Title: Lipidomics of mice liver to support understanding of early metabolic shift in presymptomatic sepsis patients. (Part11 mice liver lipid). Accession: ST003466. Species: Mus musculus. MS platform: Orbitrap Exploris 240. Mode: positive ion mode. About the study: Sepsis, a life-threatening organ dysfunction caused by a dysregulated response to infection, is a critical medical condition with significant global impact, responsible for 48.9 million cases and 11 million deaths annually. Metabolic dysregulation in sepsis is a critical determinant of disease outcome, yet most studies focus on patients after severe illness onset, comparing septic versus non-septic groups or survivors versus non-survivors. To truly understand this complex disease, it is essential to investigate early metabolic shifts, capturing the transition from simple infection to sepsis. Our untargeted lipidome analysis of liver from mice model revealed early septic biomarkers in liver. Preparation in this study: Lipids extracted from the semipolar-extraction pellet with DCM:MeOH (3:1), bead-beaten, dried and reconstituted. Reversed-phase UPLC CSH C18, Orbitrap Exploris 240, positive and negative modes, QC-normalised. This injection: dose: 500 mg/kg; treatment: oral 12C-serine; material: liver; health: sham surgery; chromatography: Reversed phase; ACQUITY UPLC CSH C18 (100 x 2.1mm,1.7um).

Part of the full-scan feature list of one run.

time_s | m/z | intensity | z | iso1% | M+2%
822 | 663.454 | 3.1e6 | - | - | -
822 | 680.480 | 2.0e6 | 1 | 49 | 13
822 | 577.519 | 1.8e6 | 1 | 39 | 10
822 | 668.618 | 1.3e6 | 1 | 48 | -
823 | 736.543 | 9.7e6 | - | - | -
823 | 1262.049 | 1.4e6 | 1 | 92 | -
824 | 662.572 | 2.2e7 | 1 | 46 | 11
824 | 667.527 | 1.7e7 | 1 | 47 | 11
824 | 683.501 | 7.0e6 | 1 | 40 | 20
824 | 690.603 | 5.0e6 | 1 | 48 | 13
824 | 704.618 | 3.4e6 | 1 | 46 | 14
824 | 1238.049 | 1.4e6 | 1 | 82 | 35
825 | 737.546 | 4.9e6 | 1 | 27 | -
825 | 664.457 | 1.4e6 | 1 | 25 | 6
826 | 638.572 | 2.4e7 | 1 | 43 | -
826 | 643.527 | 2.0e7 | 1 | 43 | 9
826 | 659.501 | 7.5e6 | 1 | 43 | 16
826 | 666.603 | 3.8e6 | 1 | 42 | -
826 | 680.619 | 3.0e6 | 1 | 45 | 12
826 | 1264.062 | 1.6e6 | 1 | 103 | 39
828 | 620.598 | 7.0e6 | 1 | 44 | 10
828 | 642.580 | 5.9e6 | 1 | 42 | 10
828 | 693.687 | 2.8e6 | 1 | 45 | 12
828 | 602.587 | 2.3e6 | 1 | 45 | 12
829 | 594.582 | 1.9e6 | 1 | 42 | 11
829 | 616.564 | 1.6e6 | 1 | 43 | 11
830 | 832.663 | 2.2e6 | 1 | 53 | 16
830 | 810.682 | 2.2e6 | 1 | 51 | 16
832 | 664.588 | 4.7e6 | 1 | 48 | -
832 | 669.543 | 4.4e6 | 1 | 44 | 10
832 | 685.517 | 2.0e6 | 1 | 43 | 15
832 | 806.648 | 1.3e6 | 1 | 50 | 19
834 | 646.613 | 1.0e7 | 1 | 47 | 11
834 | 668.595 | 8.0e6 | 1 | 47 | 12
834 | 719.702 | 3.8e6 | 1 | 51 | 13
834 | 628.603 | 2.6e6 | 1 | 47 | 11
834 | 684.570 | 1.6e6 | 1 | 40 | 13
834 | 620.598 | 3.4e6 | 1 | 46 | 10
834 | 693.687 | 1.4e6 | 1 | 43 | -
835 | 642.580 | 3.4e6 | 1 | 47 | 9
837 | 801.684 | 4.5e6 | 1 | 52 | 15
837 | 269.226 | 2.6e6 | 1 | 22 | -
839 | 669.543 | 1.4e6 | 1 | 43 | 11
845 | 269.226 | 2.4e6 | 1 | 21 | -
846 | 634.613 | 3.2e6 | 1 | 48 | 11
846 | 656.595 | 3.1e6 | 1 | 43 | 11
849 | 680.583 | 1.3e6 | 1 | 43 | 11
849 | 832.240 | 1.3e6 | 1 | 83 | 64
853 | 815.700 | 7.7e6 | 1 | 54 | 14
855 | 619.527 | 1.6e7 | 1 | 41 | 9
855 | 614.572 | 6.5e6 | 1 | 45 | 9
855 | 1216.065 | 6.0e6 | 1 | 81 | 35
855 | 635.501 | 4.9e6 | 1 | 42 | 14
855 | 579.535 | 4.4e6 | 1 | 40 | 8
855 | 656.620 | 1.5e6 | 1 | 42 | 12
855 | 642.603 | 1.5e6 | 1 | 41 | 11
856 | 647.459 | 5.5e6 | 1 | 43 | 11
857 | 645.543 | 1.9e6 | 1 | 43 | 9
857 | 640.588 | 1.4e6 | 1 | 40 | -
858 | 666.603 | 1.6e6 | 1 | 47 | 19
858 | 671.559 | 1.5e6 | 1 | 45 | 10
859 | 744.592 | 1.8e7 | 1 | 56 | 15
859 | 749.548 | 1.1e7 | 1 | 54 | 15
859 | 800.655 | 5.7e6 | 1 | 62 | 20
859 | 772.624 | 5.1e6 | 1 | 56 | 16
859 | 765.522 | 4.5e6 | 1 | 54 | 20
859 | 786.640 | 3.8e6 | 1 | 56 | 17
859 | 727.566 | 3.2e6 | 1 | 55 | 20
862 | 648.629 | 4.9e7 | 1 | 48 | 11
862 | 670.611 | 3.1e7 | 1 | 48 | 11
862 | 721.718 | 2.0e7 | 1 | 53 | 13
862 | 630.618 | 1.2e7 | 1 | 49 | 12
862 | 686.585 | 4.9e6 | 1 | 45 | 13
862 | 707.703 | 3.1e6 | 1 | 52 | 15
862 | 1318.232 | 3.0e6 | 1 | 91 | 46
862 | 202.078 | 2.0e6 | 1 | 11 | -
863 | 622.613 | 1.0e7 | 1 | 45 | 11
863 | 695.702 | 4.3e6 | 1 | 47 | 12
863 | 604.603 | 3.3e6 | 1 | 42 | 13
864 | 644.595 | 7.5e6 | 1 | 47 | 10
871 | 592.676 | 2.0e6 | 1 | 43 | 9
874 | 269.226 | 9.2e7 | 1 | 23 | 2
874 | 213.164 | 2.0e6 | 1 | 15 | -
875 | 524.459 | 1.8e6 | - | - | -
879 | 658.611 | 2.0e6 | 1 | 45 | 11
879 | 636.629 | 2.0e6 | 1 | 46 | 10
886 | 647.559 | 7.7e6 | 1 | 45 | 10
886 | 642.603 | 3.3e6 | 1 | 44 | 10
886 | 663.533 | 2.8e6 | 1 | 43 | 14
893 | 672.627 | 4.0e6 | 1 | 47 | 11
893 | 650.645 | 3.9e6 | 1 | 46 | 13
893 | 723.734 | 1.6e6 | 1 | 49 | 13
895 | 744.653 | 2.3e6 | 1 | 49 | 17
896 | 772.685 | 1.4e7 | 1 | 54 | 16
896 | 699.596 | 1.3e7 | 1 | 44 | 13
896 | 721.577 | 8.8e6 | 1 | 52 | 14
896 | 737.546 | 2.7e6 | 1 | 41 | 18
896 | 758.670 | 2.5e6 | 1 | 55 | 12
898 | 812.655 | 3.2e6 | 1 | 57 | 19
898 | 833.584 | 1.9e6 | 1 | 58 | 23
904 | 840.686 | 1.6e7 | 1 | 60 | 18
904 | 838.670 | 1.4e6 | - | - | -
905 | 812.655 | 6.1e7 | 1 | 59 | 18
905 | 817.610 | 2.6e7 | 1 | 58 | 18
905 | 868.718 | 2.4e7 | 1 | 69 | 23
905 | 854.702 | 1.1e7 | 1 | 64 | 18
905 | 833.584 | 1.0e7 | 1 | 60 | 25
905 | 795.628 | 6.5e6 | 1 | 62 | 22
905 | 202.078 | 2.2e6 | 1 | 13 | -
905 | 853.681 | 1.3e6 | - | - | -
905 | 839.669 | 1.3e6 | - | - | -
908 | 269.226 | 2.2e6 | 1 | 24 | -
911 | 1440.991 | 1.3e6 | 1 | 85 | 43
913 | 1467.006 | 6.4e6 | 1 | 90 | 43
913 | 1471.960 | 1.5e6 | 1 | 92 | 45
927 | 1469.022 | 1.4e6 | 1 | 85 | 42
934 | 868.739 | 3.1e6 | 1 | 59 | 26
934 | 873.694 | 1.9e6 | 1 | 59 | 19
934 | 924.801 | 1.5e6 | 1 | 60 | 24
934 | 889.668 | 1.4e6 | 1 | 67 | 25
936 | 918.754 | 3.4e6 | 1 | 63 | -
936 | 923.710 | 1.9e6 | 1 | 70 | -
936 | 939.684 | 1.8e6 | 1 | 70 | -
937 | 915.684 | 2.3e6 | 1 | 65 | 25
937 | 894.754 | 6.5e6 | 1 | 58 | 25
937 | 899.710 | 3.3e6 | 1 | 63 | 22
937 | 950.817 | 2.8e6 | 1 | 69 | 24
937 | 974.816 | 1.3e6 | 1 | 69 | -
937 | 936.801 | 1.3e6 | 1 | 60 | 20
938 | 944.770 | 6.3e6 | 1 | 64 | 25
938 | 949.726 | 3.6e6 | 1 | 61 | 23
938 | 965.700 | 3.2e6 | 1 | 71 | 31
938 | 1000.833 | 2.4e6 | 1 | 66 | 26
938 | 986.817 | 1.3e6 | 1 | 63 | 27
946 | 823.678 | 1.3e6 | 1 | 61 | 16
946 | 818.723 | 2.4e6 | 1 | 58 | 19
946 | 874.784 | 1.3e6 | 1 | 56 | 17
947 | 926.730 | 1.7e6 | 1 | 33 | 8
947 | 942.703 | 1.3e6 | - | - | -
948 | 849.694 | 4.1e6 | 1 | 59 | 17
948 | 865.668 | 2.3e6 | 1 | 63 | 25
949 | 844.739 | 8.4e6 | 1 | 57 | 20
949 | 900.800 | 4.2e6 | 1 | 64 | 21
949 | 886.786 | 1.6e6 | 1 | 62 | 28
950 | 891.684 | 6.0e6 | 1 | 60 | 23
950 | 872.762 | 4.9e6 | 1 | 30 | -
951 | 875.710 | 9.8e6 | 1 | 62 | 20
952 | 912.801 | 3.9e6 | 1 | 70 | 24
953 | 896.770 | 3.4e7 | 1 | 65 | 28
953 | 870.754 | 2.3e7 | 1 | 63 | -
953 | 952.832 | 1.4e7 | 1 | 68 | 25
953 | 901.725 | 1.1e7 | 1 | 65 | 24
953 | 926.816 | 1.0e7 | 1 | 60 | 23
953 | 917.699 | 7.2e6 | 1 | 56 | 26
953 | 938.817 | 5.8e6 | 1 | 63 | 27
954 | 924.801 | 5.9e6 | 1 | 69 | -
954 | 202.078 | 2.8e6 | 1 | 13 | -
954 | 742.675 | 2.5e6 | 1 | 52 | 17
954 | 700.628 | 9.2e6 | 1 | 45 | 15
954 | 728.658 | 2.7e6 | 1 | 58 | 12
955 | 920.770 | 2.8e7 | 1 | 64 | 26
955 | 925.725 | 9.9e6 | 1 | 62 | -
955 | 976.832 | 8.9e6 | 1 | 69 | 33
955 | 756.690 | 8.5e6 | 1 | 57 | 17
955 | 705.582 | 4.9e6 | - | - | -
955 | 962.817 | 4.4e6 | 1 | 78 | 33
955 | 683.600 | 1.6e6 | 1 | 38 | 13
956 | 946.786 | 1.1e7 | 1 | 69 | -
956 | 941.699 | 6.4e6 | 1 | 63 | 34
956 | 951.742 | 3.9e6 | 1 | 61 | 23
956 | 1002.848 | 3.4e6 | 1 | 77 | 34
956 | 967.715 | 2.7e6 | 1 | 66 | 33
956 | 974.817 | 1.9e6 | 1 | 65 | -
956 | 988.833 | 1.8e6 | 1 | 80 | -
958 | 706.586 | 2.3e6 | - | - | -
959 | 858.754 | 1.4e6 | 1 | 63 | 23
963 | 922.786 | 9.9e6 | 1 | 67 | -
963 | 901.725 | 5.4e6 | 1 | 62 | -
963 | 952.832 | 5.0e6 | 1 | 60 | -
963 | 927.741 | 4.7e6 | 1 | 68 | 22
963 | 978.848 | 4.2e6 | 1 | 63 | 30
963 | 943.715 | 3.3e6 | 1 | 63 | -
963 | 917.699 | 3.3e6 | 1 | 64 | -
963 | 950.815 | 2.2e6 | 1 | 56 | -
963 | 938.817 | 2.0e6 | 1 | 67 | -
963 | 794.723 | 1.3e6 | 1 | 50 | 22
963 | 896.770 | 1.1e7 | 1 | 66 | -
963 | 964.833 | 2.1e6 | 1 | 63 | 35
965 | 820.739 | 5.7e6 | 1 | 58 | 20
965 | 825.694 | 2.6e6 | 1 | 55 | 16
965 | 867.684 | 5.6e6 | 1 | 55 | 23
965 | 876.797 | 3.4e6 | 1 | 54 | 19
966 | 851.710 | 1.1e7 | 1 | 60 | 19
967 | 846.754 | 3.6e7 | 1 | 56 | 19
967 | 902.815 | 1.5e7 | 1 | 56 | 20
967 | 888.801 | 6.0e6 | 1 | 61 | 20
968 | 203.086 | 1.5e6 | - | - | -
969 | 872.770 | 1.8e8 | 1 | 59 | 20
969 | 928.832 | 5.1e7 | 1 | 60 | 20
969 | 877.725 | 2.9e7 | 1 | 62 | 22
969 | 914.817 | 2.2e7 | 1 | 73 | 22
969 | 893.699 | 1.3e7 | 1 | 59 | 25
969 | 202.078 | 6.9e6 | 1 | 9 | -
969 | 898.785 | 8.9e7 | 1 | 63 | -
969 | 954.848 | 2.1e7 | 1 | 66 | 28
969 | 940.833 | 1.1e7 | 1 | 61 | 29
969 | 926.816 | 1.0e7 | 1 | 60 | -
970 | 903.741 | 1.4e7 | 1 | 61 | 24
970 | 919.715 | 6.8e6 | 1 | 58 | 24
971 | 922.785 | 1.1e7 | 1 | 66 | -
971 | 948.801 | 3.3e6 | 1 | 76 | -
971 | 950.814 | 2.4e6 | 1 | 55 | -
971 | 964.832 | 1.8e6 | 1 | 69 | -
972 | 978.848 | 3.9e6 | 1 | 70 | -
972 | 927.742 | 3.7e6 | 1 | 65 | -
972 | 943.715 | 2.8e6 | 1 | 62 | -
972 | 952.830 | 1.3e6 | - | - | -
976 | 860.770 | 2.4e6 | 1 | 60 | 22
976 | 865.726 | 1.4e6 | 1 | 58 | 18
977 | 886.786 | 1.7e6 | 1 | 58 | -
979 | 929.756 | 2.5e6 | 1 | 65 | 25
979 | 945.728 | 1.6e6 | 1 | 73 | -
979 | 981.867 | 1.4e6 | - | - | -
979 | 903.741 | 2.6e6 | 1 | 65 | -
979 | 954.848 | 2.4e6 | 1 | 56 | -
979 | 919.715 | 1.6e6 | 1 | 64 | -
980 | 898.786 | 4.5e6 | 1 | 64 | -
981 | 829.798 | 2.3e7 | 1 | 55 | 16
981 | 885.861 | 1.2e7 | 1 | 58 | 18
981 | 834.753 | 9.3e6 | 1 | 57 | 17
981 | 871.845 | 4.4e6 | 1 | 56 | 19
981 | 857.829 | 4.0e6 | 1 | 54 | 19
981 | 850.728 | 3.9e6 | 1 | 59 | 20
982 | 827.710 | 1.6e6 | 1 | 62 | 30
982 | 828.791 | 1.4e6 | - | - | -
983 | 822.754 | 4.8e6 | 1 | 59 | 19
983 | 878.810 | 2.7e6 | 1 | 52 | 16
983 | 869.699 | 2.6e6 | 1 | 64 | 25
983 | 853.725 | 7.0e6 | 1 | 66 | 20
984 | 890.817 | 4.9e6 | 1 | 63 | 20
984 | 848.770 | 3.6e7 | 1 | 59 | 19
984 | 916.832 | 2.3e7 | 1 | 65 | 23
984 | 904.831 | 1.5e7 | 1 | 49 | 16
984 | 895.715 | 1.0e7 | 1 | 63 | -
984 | 202.078 | 5.7e6 | 1 | 10 | -
985 | 874.785 | 1.9e8 | 1 | 61 | 20
985 | 900.801 | 7.5e7 | 1 | 64 | -
985 | 930.848 | 5.2e7 | 1 | 62 | 21
985 | 879.741 | 2.7e7 | 1 | 64 | 20
985 | 956.864 | 1.8e7 | 1 | 70 | 30
985 | 905.757 | 1.2e7 | 1 | 58 | 19
985 | 942.848 | 8.5e6 | 1 | 70 | 34
986 | 928.832 | 9.2e6 | 1 | 61 | -
986 | 926.816 | 5.6e6 | 1 | 68 | -
987 | 921.731 | 5.1e6 | 1 | 71 | 28
987 | 982.880 | 1.9e6 | 1 | 67 | 30
988 | 931.773 | 1.6e6 | 1 | 62 | 22
1000 | 850.785 | 1.0e7 | 1 | 58 | 20
1000 | 906.847 | 6.0e6 | 1 | 50 | 19
1000 | 897.730 | 5.7e6 | 1 | 61 | 24
1000 | 855.741 | 3.8e6 | 1 | 60 | 17
1000 | 876.801 | 3.6e7 | 1 | 63 | 23
1000 | 932.863 | 1.7e7 | 1 | 64 | 25
1000 | 881.757 | 1.4e7 | 1 | 62 | 20
1000 | 918.848 | 6.4e6 | 1 | 67 | 22
1000 | 202.078 | 1.9e6 | 1 | 15 | -
1000 | 824.770 | 1.9e6 | 1 | 61 | 20
1000 | 892.832 | 1.9e6 | 1 | 62 | 24
1000 | 871.715 | 1.5e6 | 1 | 61 | 25
1001 | 902.817 | 1.7e7 | 1 | 63 | -
1001 | 958.879 | 7.2e6 | 1 | 65 | 26
1001 | 907.772 | 6.0e6 | 1 | 62 | 21
1001 | 930.846 | 3.2e6 | 1 | 53 | -
1001 | 923.746 | 3.0e6 | 1 | 59 | 25
1001 | 944.864 | 2.9e6 | 1 | 77 | 35
1002 | 928.832 | 4.0e6 | 1 | 64 | -
1002 | 984.895 | 1.5e6 | 1 | 75 | 38
1012 | 1338.277 | 3.3e6 | 1 | 96 | 46
1012 | 369.352 | 3.2e6 | 1 | 29 | 4
1012 | 1333.322 | 2.6e6 | 1 | 98 | 50
1012 | 675.678 | 1.3e6 | 1 | 51 | 12
1016 | 904.833 | 1.7e6 | 1 | 62 | 30
1259 | 388.394 | 2.7e6 | 1 | 31 | 4
1259 | 360.363 | 1.5e6 | 1 | 26 | 4
1261 | 226.951 | 1.9e6 | 1 | 4 | -
